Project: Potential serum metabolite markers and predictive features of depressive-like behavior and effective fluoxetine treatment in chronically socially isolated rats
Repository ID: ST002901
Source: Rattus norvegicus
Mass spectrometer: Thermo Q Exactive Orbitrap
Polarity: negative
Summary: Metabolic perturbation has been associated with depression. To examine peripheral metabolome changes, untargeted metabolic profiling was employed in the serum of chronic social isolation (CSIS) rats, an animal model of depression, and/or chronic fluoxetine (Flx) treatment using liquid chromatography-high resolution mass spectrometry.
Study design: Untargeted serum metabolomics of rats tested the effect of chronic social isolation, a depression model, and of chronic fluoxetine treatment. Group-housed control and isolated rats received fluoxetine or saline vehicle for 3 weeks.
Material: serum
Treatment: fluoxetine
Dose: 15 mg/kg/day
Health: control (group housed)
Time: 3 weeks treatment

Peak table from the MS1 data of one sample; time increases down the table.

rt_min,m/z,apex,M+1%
2.71,87.0067,3.9e4,-
2.71,135.8958,3.0e4,-
2.71,399.1659,1.8e4,-
2.71,140.0365,1.7e4,-
2.71,309.1013,1.7e4,-
2.71,144.9608,1.1e4,-
2.77,137.0368,4.0e5,-
2.77,189.0583,3.1e5,-
2.77,252.0878,2.5e5,17
2.77,615.3674,1.8e5,45
2.77,133.0155,1.3e5,-
2.77,177.0413,1.2e5,-
2.77,174.0779,1.2e5,-
2.77,145.0517,1.1e5,-
2.77,105.0205,1.1e5,-
2.77,72.9932,1.0e5,-
2.77,262.0025,7.7e4,-
2.77,271.1299,7.6e4,-
2.77,577.3746,7.4e4,-
2.77,168.0676,6.4e4,-
2.77,336.1490,4.5e4,-
2.77,334.1330,4.2e4,-
2.77,159.0672,4.0e4,-
2.77,80.9655,3.9e4,-
2.77,124.0779,3.6e4,-
2.77,140.9972,2.1e4,-
2.77,88.0045,2.0e4,-
2.77,181.0185,1.8e4,-
2.77,217.0722,1.6e4,-
2.77,309.1735,1.6e4,-
2.82,551.3588,3.1e5,37
2.82,400.0497,1.2e5,-
2.82,202.0727,1.0e5,-
2.82,398.1010,1.0e5,21
2.82,89.0155,8.9e4,-
2.82,392.0481,5.6e4,-
2.82,219.0688,4.1e4,-
2.82,339.1995,1.9e4,-
2.82,247.0823,1.6e4,-
2.82,174.0569,1.5e4,-
2.88,208.0654,4.4e5,10
2.88,153.0204,2.9e5,6
2.88,86.0001,2.9e5,-
2.88,494.2581,1.6e5,42
2.88,164.0131,1.4e5,-
2.88,232.9763,1.3e5,-
2.88,247.0282,1.1e5,-
2.88,188.9504,9.9e4,-
2.88,254.0131,9.0e4,-
2.88,244.0463,7.7e4,-
2.88,708.4336,7.5e4,-
2.88,255.9923,7.0e4,-
2.88,161.0229,6.9e4,-
2.88,213.0136,5.6e4,-
2.88,292.1224,5.2e4,-
2.88,218.0131,2.9e4,-
2.88,362.1643,2.6e4,-
2.88,196.0233,2.3e4,-
2.88,165.0311,1.6e4,-
2.88,194.0828,1.5e4,-
2.88,82.0303,1.5e4,-
2.93,134.0386,3.2e5,-
2.93,138.0572,2.5e5,-
2.93,484.0012,2.4e5,-
2.93,279.0597,2.1e5,-
2.93,133.0307,2.0e5,-
2.93,593.3446,1.2e5,-
2.93,178.0280,1.0e5,-
2.93,456.0606,1.0e5,-
2.93,226.0185,9.3e4,-
2.93,227.9611,8.9e4,-
2.93,129.0337,8.3e4,-
2.93,293.0777,6.0e4,-
2.93,246.9918,5.8e4,-
2.93,234.0621,5.6e4,-
2.93,263.0915,5.1e4,-
2.93,243.9680,4.8e4,-
2.93,96.9610,4.7e4,-
2.93,188.0572,4.7e4,-
2.93,277.0022,4.6e4,-
2.93,68.2532,4.3e4,-
2.93,149.0617,3.7e4,-
2.93,556.2989,3.6e4,-
2.93,223.0651,3.5e4,-
2.93,133.0470,3.0e4,-
2.93,172.0413,2.6e4,-
2.93,231.0622,2.5e4,-
2.93,527.2968,2.2e4,-
2.93,232.0829,2.0e4,-
2.93,216.0516,1.2e4,-
2.99,179.0028,4.2e5,-
2.99,233.0127,2.3e5,-
2.99,187.0256,1.7e5,-
2.99,128.0327,1.4e5,-
2.99,132.8690,1.1e5,-
2.99,89.0475,9.2e4,-
2.99,162.0406,7.2e4,-
2.99,162.0571,6.0e4,-
2.99,128.0303,5.7e4,-
2.99,371.1347,5.0e4,-
